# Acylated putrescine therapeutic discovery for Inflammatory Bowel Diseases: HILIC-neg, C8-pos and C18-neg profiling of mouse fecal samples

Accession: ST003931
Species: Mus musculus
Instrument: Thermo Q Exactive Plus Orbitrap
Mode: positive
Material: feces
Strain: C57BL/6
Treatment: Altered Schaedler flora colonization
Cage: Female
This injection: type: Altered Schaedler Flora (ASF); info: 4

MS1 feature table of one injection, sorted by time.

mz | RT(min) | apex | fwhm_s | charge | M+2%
445.253 | 4.97 | 5.9e5 | 4 | - | -
701.514 | 4.97 | 3.8e5 | 3 | - | -
403.305 | 4.97 | 3.4e5 | 5 | - | -
521.240 | 4.97 | 3.1e5 | 3 | - | -
265.252 | 4.98 | 6.3e5 | 3 | 1 | -
411.327 | 4.98 | 6.1e5 | 5 | - | -
504.316 | 4.98 | 5.4e5 | 4 | 1 | -
507.224 | 4.98 | 5.2e5 | 4 | 1 | -
416.318 | 4.98 | 3.6e5 | 3 | 1 | -
731.543 | 4.98 | 1.2e6 | 3 | - | -
397.311 | 4.98 | 1.2e6 | 6 | - | -
399.310 | 4.98 | 8.5e5 | 5 | 1 | -
509.271 | 4.98 | 4.4e5 | 4 | - | -
622.445 | 4.98 | 1.4e6 | 6 | 2 | -
740.996 | 4.98 | 8.6e5 | 5 | 2 | -
688.483 | 4.98 | 7.5e5 | 5 | 1 | -
570.457 | 4.98 | 4.1e5 | 11 | 1 | -
482.405 | 4.99 | 1.5e6 | 11 | 1 | -
396.311 | 4.99 | 9.2e5 | 4 | - | -
333.300 | 4.99 | 4.0e5 | 11 | - | -
379.284 | 4.99 | 1.8e6 | 3 | 1 | -
526.431 | 4.99 | 9.2e5 | 10 | 1 | -
666.972 | 4.99 | 8.3e5 | 6 | - | -
287.237 | 4.99 | 3.9e5 | 4 | 1 | -
438.379 | 5.00 | 1.9e6 | 10 | 1 | -
394.352 | 5.00 | 1.5e6 | 9 | 1 | -
504.344 | 5.00 | 4.6e5 | 4 | 1 | -
540.366 | 5.00 | 3.1e5 | 3 | 1 | -
644.458 | 5.00 | 1.2e6 | 6 | 2 | -
462.298 | 5.00 | 9.4e5 | 5 | 1 | 6
350.326 | 5.00 | 6.9e5 | 9 | 1 | -
242.211 | 5.00 | 5.6e5 | 24 | 1 | -
600.432 | 5.01 | 1.1e6 | 6 | 2 | -
417.278 | 5.01 | 4.5e5 | 7 | - | -
578.419 | 5.01 | 5.5e5 | 6 | 2 | -
556.406 | 5.02 | 4.9e5 | 7 | 2 | -
289.273 | 5.02 | 3.8e5 | 6 | - | -
404.266 | 5.02 | 3.3e5 | 10 | - | -
437.302 | 5.03 | 3.3e5 | 3 | - | -
322.271 | 5.04 | 7.3e5 | 4 | 1 | -
437.362 | 5.04 | 1.9e6 | 5 | 1 | 4
368.259 | 5.04 | 4.1e5 | 9 | 1 | -
385.379 | 5.05 | 5.3e5 | 4 | 1 | -
328.267 | 5.05 | 8.6e5 | 14 | - | -
348.274 | 5.05 | 4.5e5 | 4 | - | -
435.347 | 5.06 | 6.1e5 | 8 | - | -
371.101 | 5.06 | 3.6e5 | 6 | 1 | 18
502.290 | 5.06 | 3.6e5 | 3 | 1 | -
433.331 | 5.06 | 3.3e5 | 3 | 1 | -
317.179 | 5.06 | 1.2e6 | 4 | 1 | -
323.195 | 5.06 | 1.1e6 | 4 | 1 | -
346.278 | 5.06 | 6.2e5 | 7 | - | -
279.232 | 5.06 | 4.7e5 | 4 | - | -
365.266 | 5.06 | 3.7e5 | 4 | 1 | -
298.274 | 5.06 | 1.8e6 | 4 | 1 | -
320.258 | 5.06 | 9.2e5 | 5 | 1 | -
379.320 | 5.06 | 8.0e5 | 3 | 1 | -
385.166 | 5.06 | 6.1e5 | 5 | 1 | -
617.385 | 5.07 | 4.0e5 | 3 | 1 | -
470.350 | 5.07 | 3.9e5 | 6 | - | -
725.521 | 5.07 | 3.6e5 | 5 | 2 | -
703.508 | 5.08 | 3.8e5 | 7 | 2 | -
749.007 | 5.08 | 3.3e5 | 4 | - | -
511.520 | 5.08 | 1.2e6 | 4 | 1 | 8
469.346 | 5.09 | 1.5e6 | 5 | - | -
287.306 | 5.09 | 5.4e5 | 5 | 1 | -
491.328 | 5.09 | 1.1e6 | 5 | 1 | 8
354.336 | 5.09 | 7.4e5 | 7 | 1 | -
748.004 | 5.09 | 6.7e5 | 5 | 2 | -
533.502 | 5.09 | 6.6e5 | 3 | 1 | -
681.494 | 5.10 | 3.4e5 | 6 | 2 | -
413.303 | 5.10 | 8.2e5 | 7 | 1 | -
303.232 | 5.10 | 4.3e5 | 5 | 1 | -
520.282 | 5.11 | 4.1e5 | 4 | 1 | 36
455.334 | 5.11 | 4.5e5 | 4 | - | -
449.154 | 5.11 | 3.3e5 | 10 | - | -
423.326 | 5.12 | 3.4e5 | 7 | - | -
608.523 | 5.13 | 7.9e5 | 5 | 1 | -
427.303 | 5.14 | 5.3e5 | 4 | 1 | -
270.279 | 5.14 | 8.4e5 | 5 | 1 | -
372.347 | 5.14 | 7.8e5 | 5 | 1 | -
717.504 | 5.14 | 5.3e5 | 6 | - | -
770.017 | 5.14 | 4.9e5 | 5 | 2 | -
739.517 | 5.14 | 4.1e5 | 4 | 1 | -
513.681 | 5.15 | 4.8e5 | 5 | - | -
449.303 | 5.15 | 4.5e5 | 5 | 1 | -
519.691 | 5.15 | 3.2e5 | 2 | - | -
469.673 | 5.15 | 3.2e5 | 5 | 3 | -
695.491 | 5.15 | 8.3e5 | 5 | 2 | -
466.389 | 5.15 | 7.8e5 | 6 | 1 | -
718.006 | 5.16 | 4.5e5 | 5 | 1 | -
484.348 | 5.16 | 3.5e5 | 6 | - | -
651.466 | 5.16 | 1.1e6 | 5 | 1 | -
431.352 | 5.17 | 1.2e6 | 5 | 1 | -
585.426 | 5.17 | 3.3e5 | 4 | - | -
499.023 | 5.17 | 3.2e5 | 5 | - | -
407.315 | 5.17 | 1.8e6 | 4 | 1 | -
502.328 | 5.17 | 4.9e5 | 2 | 1 | -
651.967 | 5.18 | 9.1e5 | 6 | - | -
629.452 | 5.18 | 8.2e5 | 6 | 2 | -
468.309 | 5.18 | 7.9e5 | 4 | 1 | -
485.271 | 5.18 | 5.5e5 | 2 | - | -
266.172 | 5.18 | 5.4e5 | 12 | - | -
397.273 | 5.18 | 5.2e5 | 4 | - | -
708.543 | 5.18 | 3.6e5 | 2 | - | -
379.262 | 5.18 | 1.3e6 | 3 | 1 | -
709.540 | 5.18 | 1.1e6 | 2 | - | -
673.479 | 5.18 | 1.0e6 | 6 | 2 | -
583.324 | 5.18 | 8.2e5 | 4 | 1 | -
601.335 | 5.18 | 6.2e5 | 4 | - | -
736.589 | 5.18 | 3.1e5 | 1 | - | -
359.315 | 5.18 | 3.1e5 | 75 | - | -
483.224 | 5.18 | 6.8e5 | 3 | 1 | -
363.288 | 5.18 | 3.1e5 | 2 | - | -
727.600 | 5.19 | 1.8e6 | 10 | 1 | 20
700.589 | 5.19 | 1.2e6 | 2 | 1 | -
399.327 | 5.19 | 7.4e5 | 3 | - | -
726.604 | 5.19 | 5.1e5 | 3 | - | -
353.295 | 5.19 | 4.4e5 | 2 | - | -
528.356 | 5.19 | 4.3e5 | 2 | - | -
332.307 | 5.19 | 3.8e5 | 1 | - | -
548.707 | 5.19 | 3.4e5 | 3 | - | -
497.240 | 5.19 | 3.4e5 | 3 | - | -
398.326 | 5.19 | 1.4e6 | 3 | - | -
421.253 | 5.19 | 1.2e6 | 3 | 1 | -
387.326 | 5.19 | 1.1e6 | 4 | - | -
371.295 | 5.19 | 6.0e5 | 3 | - | -
710.543 | 5.19 | 4.6e5 | 3 | - | -
289.252 | 5.19 | 4.3e5 | 3 | - | -
297.279 | 5.19 | 3.7e5 | 5 | - | -
452.373 | 5.20 | 5.3e5 | 4 | - | -
549.375 | 5.20 | 5.3e5 | 2 | - | -
332.307 | 5.20 | 1.1e6 | 1 | - | -
460.280 | 5.20 | 8.8e5 | 3 | - | -
650.540 | 5.20 | 5.7e5 | 1 | - | -
338.341 | 5.21 | 8.0e5 | 19 | - | -
708.506 | 5.21 | 5.0e5 | 2 | - | -
440.315 | 5.22 | 6.8e5 | 2 | - | -
331.240 | 5.22 | 1.0e6 | 3 | - | -
678.564 | 5.22 | 5.7e5 | 2 | - | -
527.317 | 5.23 | 1.8e6 | 4 | - | -
357.280 | 5.23 | 1.5e6 | 11 | - | -
282.279 | 5.23 | 9.3e5 | 1 | - | -
1029.794 | 5.23 | 8.0e5 | 3 | - | -
759.529 | 5.23 | 1.6e6 | 5 | - | -
259.254 | 5.23 | 8.2e5 | 3 | - | -
709.509 | 5.24 | 1.2e6 | 3 | - | -
685.030 | 5.24 | 1.1e6 | 1 | - | -
669.548 | 5.24 | 8.1e5 | 3 | - | -
370.244 | 5.25 | 1.9e6 | 6 | - | -
1043.788 | 5.25 | 1.6e6 | 5 | - | -
1037.773 | 5.25 | 1.4e6 | 2 | - | -
548.371 | 5.25 | 1.7e6 | 6 | - | -
443.315 | 5.25 | 1.0e6 | 6 | - | -
707.503 | 5.25 | 8.5e5 | 7 | - | -
637.305 | 5.26 | 1.4e6 | 4 | - | -
651.536 | 5.26 | 1.5e6 | 6 | - | -
409.309 | 5.26 | 1.1e6 | 4 | - | -
689.583 | 5.26 | 1.1e6 | 5 | - | -
712.514 | 5.26 | 1.6e6 | 3 | - | -
760.532 | 5.26 | 8.0e5 | 6 | - | -
715.517 | 5.27 | 1.0e6 | 1 | - | -
710.011 | 5.27 | 8.1e5 | 2 | - | -
728.603 | 5.28 | 7.0e5 | 7 | - | -
614.426 | 5.28 | 6.5e5 | 2 | - | -
353.289 | 5.29 | 1.6e6 | 3 | - | -
429.252 | 5.29 | 1.3e6 | 10 | - | -
652.540 | 5.29 | 6.6e5 | 7 | - | -
416.240 | 5.29 | 6.4e5 | 3 | - | -
282.279 | 5.30 | 1.8e6 | 4 | - | -
375.311 | 5.30 | 1.6e6 | 11 | - | -
389.326 | 5.30 | 7.8e5 | 6 | - | -
483.224 | 5.30 | 6.9e5 | 3 | - | -
799.038 | 5.30 | 4.7e5 | 3 | - | -
356.352 | 5.30 | 3.7e5 | 5 | - | -
421.253 | 5.31 | 1.2e6 | 4 | - | -
700.589 | 5.31 | 1.1e6 | 4 | 1 | -
480.316 | 5.31 | 7.4e5 | 4 | - | -
747.027 | 5.31 | 4.6e5 | 4 | - | -
413.306 | 5.31 | 4.4e5 | 2 | - | -
504.030 | 5.31 | 3.1e5 | 5 | 3 | -
387.326 | 5.31 | 9.7e5 | 6 | - | -
726.605 | 5.31 | 7.2e5 | 3 | - | -
408.368 | 5.31 | 5.8e5 | 5 | - | -
371.295 | 5.31 | 5.8e5 | 4 | - | -
452.394 | 5.31 | 4.8e5 | 6 | - | -
497.239 | 5.31 | 4.3e5 | 2 | - | -
371.238 | 5.31 | 3.6e5 | 5 | - | -
548.037 | 5.31 | 3.1e5 | 2 | - | -
533.362 | 5.32 | 5.3e5 | 2 | - | -
703.503 | 5.32 | 4.1e5 | 3 | - | -
489.354 | 5.32 | 3.8e5 | 3 | - | -
578.437 | 5.32 | 3.5e5 | 4 | - | -
672.525 | 5.32 | 3.4e5 | 2 | - | -
538.704 | 5.32 | 5.1e5 | 2 | - | -
680.988 | 5.33 | 8.5e5 | 5 | - | -
725.014 | 5.33 | 5.9e5 | 4 | 2 | -
397.273 | 5.33 | 3.9e5 | 2 | - | -
566.348 | 5.33 | 1.3e6 | 5 | 1 | -
702.499 | 5.33 | 8.1e5 | 6 | - | -
540.447 | 5.33 | 5.9e5 | 3 | 1 | -
527.317 | 5.33 | 3.2e5 | 2 | - | -
547.703 | 5.33 | 3.2e5 | 4 | - | -
711.593 | 5.34 | 1.3e6 | 3 | - | -
283.263 | 5.34 | 1.2e6 | 5 | - | -
738.605 | 5.34 | 9.9e5 | 2 | 1 | -
496.420 | 5.34 | 7.0e5 | 3 | - | -
536.371 | 5.34 | 6.4e5 | 5 | - | -
658.975 | 5.34 | 5.8e5 | 5 | - | -
340.393 | 5.34 | 5.1e5 | 3 | - | -
503.696 | 5.34 | 4.5e5 | 4 | - | -
735.577 | 5.34 | 9.0e5 | 3 | 1 | -
724.513 | 5.34 | 7.6e5 | 4 | - | -
614.447 | 5.34 | 4.3e5 | 3 | - | -
584.473 | 5.34 | 4.3e5 | 3 | - | -
485.272 | 5.34 | 4.1e5 | 4 | - | -
553.379 | 5.34 | 5.7e5 | 3 | 3 | -
413.342 | 5.34 | 3.3e5 | 3 | - | -
423.288 | 5.34 | 3.2e5 | 3 | - | -
414.338 | 5.35 | 9.3e5 | 3 | 1 | -
395.256 | 5.35 | 8.1e5 | 5 | 1 | -
400.322 | 5.36 | 1.7e6 | 4 | 1 | -
680.487 | 5.36 | 1.2e6 | 6 | 1 | -
753.616 | 5.36 | 1.1e6 | 4 | 1 | 18
649.471 | 5.36 | 8.4e5 | 5 | - | -
703.001 | 5.36 | 6.2e5 | 5 | - | -
467.279 | 5.36 | 4.9e5 | 4 | - | -
399.327 | 5.36 | 4.3e5 | 4 | - | -
636.460 | 5.36 | 4.3e5 | 6 | 2 | -
554.047 | 5.36 | 3.9e5 | 1 | - | -
752.619 | 5.36 | 3.4e5 | 2 | - | -
742.565 | 5.36 | 3.2e5 | 3 | - | -
716.549 | 5.36 | 1.3e6 | 5 | - | -
389.305 | 5.36 | 8.2e5 | 4 | 1 | -
509.380 | 5.36 | 6.0e5 | 4 | - | -
427.389 | 5.36 | 5.3e5 | 5 | - | -
743.561 | 5.37 | 1.3e6 | 3 | 1 | 14
568.054 | 5.37 | 5.7e5 | 4 | 3 | -
381.288 | 5.37 | 9.7e5 | 6 | 1 | -
353.248 | 5.37 | 6.5e5 | 4 | - | -
385.346 | 5.37 | 6.3e5 | 4 | 1 | -
438.394 | 5.37 | 3.3e5 | 5 | - | -
650.475 | 5.37 | 3.1e5 | 4 | - | -
486.295 | 5.38 | 1.1e6 | 4 | 1 | -
336.287 | 5.38 | 5.4e5 | 3 | 1 | -
528.342 | 5.38 | 4.2e5 | 2 | - | -
405.278 | 5.38 | 1.5e6 | 4 | 1 | -
393.278 | 5.38 | 1.1e6 | 3 | 1 | -
655.488 | 5.38 | 8.6e5 | 5 | 1 | -
353.284 | 5.38 | 5.4e5 | 5 | - | -
530.358 | 5.38 | 4.1e5 | 3 | - | -
924.642 | 5.38 | 3.8e5 | 5 | - | -
270.279 | 5.38 | 3.7e5 | 6 | - | -
502.317 | 5.38 | 3.4e5 | 9 | - | -
466.331 | 5.38 | 3.4e5 | 5 | - | -
443.351 | 5.39 | 5.7e5 | 5 | - | -
419.293 | 5.39 | 5.0e5 | 3 | 1 | -
942.718 | 5.39 | 4.1e5 | 2 | - | -
623.434 | 5.39 | 3.6e5 | 4 | 1 | -
351.220 | 5.39 | 3.2e5 | 6 | - | -
457.240 | 5.39 | 3.1e5 | 2 | - | -
404.281 | 5.39 | 3.9e5 | 3 | - | -
365.200 | 5.39 | 3.8e5 | 3 | - | -
337.205 | 5.39 | 3.7e5 | 6 | - | -
943.715 | 5.39 | 1.4e6 | 2 | 1 | 20
378.232 | 5.39 | 4.8e5 | 5 | - | -
783.563 | 5.39 | 3.7e5 | 6 | - | -
480.405 | 5.40 | 1.6e6 | 5 | 1 | -
349.211 | 5.40 | 1.2e6 | 3 | 1 | -
329.247 | 5.40 | 1.0e6 | 5 | 1 | -
378.266 | 5.40 | 9.5e5 | 4 | - | -
432.383 | 5.40 | 8.6e5 | 4 | 1 | -
917.621 | 5.40 | 8.4e5 | 3 | 1 | 23
387.182 | 5.40 | 7.4e5 | 9 | 1 | -
923.639 | 5.40 | 6.3e5 | 5 | - | -
337.167 | 5.40 | 5.1e5 | 5 | 1 | -
645.416 | 5.40 | 4.4e5 | 4 | - | -
537.700 | 5.40 | 4.3e5 | 6 | 3 | -
324.281 | 5.40 | 3.7e5 | 4 | - | -
739.533 | 5.40 | 3.4e5 | 7 | - | -
462.370 | 5.40 | 3.3e5 | 3 | - | -
423.326 | 5.40 | 6.0e5 | 5 | - | -
429.319 | 5.40 | 5.9e5 | 3 | - | -
463.318 | 5.40 | 3.7e5 | 5 | - | -
337.329 | 5.40 | 3.4e5 | 5 | - | -
450.298 | 5.41 | 5.6e5 | 3 | 1 | -
355.284 | 5.41 | 3.2e5 | 9 | - | -
574.386 | 5.41 | 3.2e5 | 4 | 1 | -
428.316 | 5.42 | 1.6e6 | 4 | - | -
336.326 | 5.42 | 1.3e6 | 6 | - | -
352.321 | 5.42 | 5.6e5 | 34 | - | -
326.305 | 5.42 | 6.6e5 | 4 | 1 | -
627.434 | 5.42 | 5.8e5 | 6 | - | -
457.331 | 5.43 | 6.8e5 | 4 | 1 | -
582.425 | 5.43 | 3.4e5 | 3 | - | -
401.198 | 5.43 | 3.2e5 | 9 | - | -
421.306 | 5.43 | 3.4e5 | 6 | - | -
479.313 | 5.43 | 4.0e5 | 4 | - | -
761.549 | 5.43 | 3.6e5 | 4 | 1 | -
407.315 | 5.43 | 3.2e5 | 3 | - | -
356.316 | 5.44 | 4.2e5 | 4 | - | -
361.271 | 5.44 | 8.3e5 | 4 | 1 | -
459.347 | 5.44 | 5.7e5 | 5 | 1 | -
526.288 | 5.45 | 4.7e5 | 4 | 1 | -
429.298 | 5.45 | 3.5e5 | 5 | 1 | -
504.306 | 5.45 | 1.5e6 | 5 | 1 | 5
394.295 | 5.45 | 3.2e5 | 6 | - | -
308.295 | 5.46 | 5.3e5 | 5 | 1 | -
429.336 | 5.46 | 3.9e5 | 5 | 1 | -
558.051 | 5.46 | 5.2e5 | 6 | 3 | -
309.276 | 5.46 | 5.0e5 | 3 | - | -
394.331 | 5.46 | 4.8e5 | 4 | - | -
287.237 | 5.46 | 4.2e5 | 5 | - | -
552.375 | 5.47 | 4.6e5 | 6 | 3 | -
273.258 | 5.47 | 7.4e5 | 3 | 1 | -
494.361 | 5.47 | 3.4e5 | 5 | - | -
717.521 | 5.48 | 3.2e5 | 3 | - | -
313.250 | 5.48 | 3.1e5 | 3 | - | -
566.349 | 5.48 | 8.2e5 | 8 | 1 | -
385.235 | 5.48 | 7.5e5 | 6 | - | -
537.718 | 5.48 | 3.7e5 | 5 | - | -
452.313 | 5.49 | 4.7e5 | 5 | - | -
572.726 | 5.50 | 5.0e5 | 6 | 3 | -
523.377 | 5.50 | 4.1e5 | 5 | - | -
449.154 | 5.50 | 3.6e5 | 9 | - | -
538.052 | 5.50 | 3.3e5 | 5 | - | -
776.048 | 5.51 | 3.3e5 | 6 | - | -
753.534 | 5.51 | 5.0e5 | 6 | 2 | -
523.043 | 5.51 | 4.9e5 | 6 | - | -
405.298 | 5.52 | 4.9e5 | 7 | 1 | -
732.023 | 5.52 | 4.5e5 | 6 | - | -
607.458 | 5.52 | 4.1e5 | 8 | 1 | -
493.692 | 5.52 | 3.1e5 | 5 | 3 | -
424.282 | 5.52 | 1.1e6 | 4 | 1 | -
793.628 | 5.53 | 3.9e5 | 3 | 1 | -
250.178 | 5.53 | 7.7e5 | 5 | 1 | -
709.508 | 5.53 | 6.0e5 | 7 | 2 | -
731.521 | 5.53 | 5.0e5 | 7 | - | -
587.736 | 5.53 | 4.1e5 | 6 | - | -
508.367 | 5.53 | 3.9e5 | 6 | 3 | -
775.546 | 5.53 | 3.7e5 | 7 | - | -
296.220 | 5.54 | 5.9e5 | 7 | 1 | -
739.501 | 5.54 | 1.5e6 | 6 | 1 | -
458.399 | 5.54 | 8.9e5 | 5 | 1 | 7
348.290 | 5.54 | 8.3e5 | 5 | 1 | -
697.559 | 5.54 | 8.0e5 | 4 | - | -
363.330 | 5.55 | 8.6e5 | 5 | - | -
587.402 | 5.55 | 3.8e5 | 6 | 1 | -
580.365 | 5.55 | 9.9e5 | 3 | 1 | -
687.495 | 5.55 | 4.6e5 | 7 | 2 | -
711.575 | 5.55 | 7.3e5 | 3 | 1 | 12
383.256 | 5.56 | 9.7e5 | 4 | 1 | -
376.342 | 5.56 | 8.5e5 | 4 | 1 | -
494.421 | 5.56 | 4.7e5 | 3 | 1 | -
253.253 | 5.56 | 3.5e5 | 5 | 1 | -
698.563 | 5.56 | 3.3e5 | 5 | - | -
665.482 | 5.56 | 3.2e5 | 5 | 2 | -
463.379 | 5.56 | 3.9e5 | 6 | - | -
249.185 | 5.56 | 3.8e5 | 7 | 1 | -
356.279 | 5.56 | 3.5e5 | 4 | - | -
761.483 | 5.58 | 6.3e5 | 3 | 1 | 12
393.278 | 5.58 | 5.9e5 | 4 | 1 | -
435.269 | 5.58 | 3.3e5 | 2 | 1 | -
572.369 | 5.59 | 7.4e5 | 3 | - | -
325.211 | 5.59 | 5.2e5 | 4 | 1 | -
557.048 | 5.59 | 4.3e5 | 6 | 3 | -
562.410 | 5.59 | 3.1e5 | 4 | 3 | -
412.379 | 5.59 | 3.9e5 | 3 | - | -
421.254 | 5.59 | 3.7e5 | 5 | - | -
374.307 | 5.59 | 5.2e5 | 6 | 1 | -
377.198 | 5.60 | 5.3e5 | 5 | 1 | -
404.316 | 5.60 | 5.1e5 | 3 | 1 | -
635.388 | 5.60 | 3.2e5 | 4 | 1 | -
363.182 | 5.61 | 1.4e6 | 4 | 1 | -
355.216 | 5.61 | 1.1e6 | 5 | 1 | -
508.340 | 5.61 | 6.8e5 | 3 | 1 | -
379.263 | 5.61 | 6.3e5 | 6 | 1 | -
341.200 | 5.61 | 5.3e5 | 5 | 1 | -
641.404 | 5.61 | 3.9e5 | 5 | 1 | -
313.205 | 5.61 | 3.9e5 | 5 | 1 | -
295.195 | 5.61 | 1.5e6 | 5 | 1 | -
573.417 | 5.61 | 1.2e6 | 4 | 1 | -
327.221 | 5.61 | 8.6e5 | 4 | 1 | -
278.245 | 5.61 | 5.5e5 | 7 | - | -
845.622 | 5.61 | 4.1e5 | 3 | 1 | -
371.316 | 5.61 | 3.1e5 | 5 | - | -
393.298 | 5.63 | 3.2e5 | 4 | - | -
491.292 | 5.63 | 6.7e5 | 2 | 1 | -
601.451 | 5.63 | 3.7e5 | 3 | 1 | -
598.489 | 5.63 | 3.5e5 | 4 | - | -
642.515 | 5.63 | 3.1e5 | 4 | 1 | -
307.262 | 5.64 | 1.1e6 | 6 | 1 | -
328.321 | 5.64 | 8.0e5 | 4 | 1 | -
345.210 | 5.64 | 3.8e5 | 5 | - | -
623.433 | 5.64 | 3.5e5 | 4 | 1 | -
554.463 | 5.64 | 3.7e5 | 5 | 1 | -
577.398 | 5.65 | 5.7e5 | 5 | 3 | -
571.722 | 5.65 | 3.3e5 | 6 | - | -
510.437 | 5.65 | 3.9e5 | 3 | - | -
419.352 | 5.66 | 1.0e6 | 7 | 1 | -
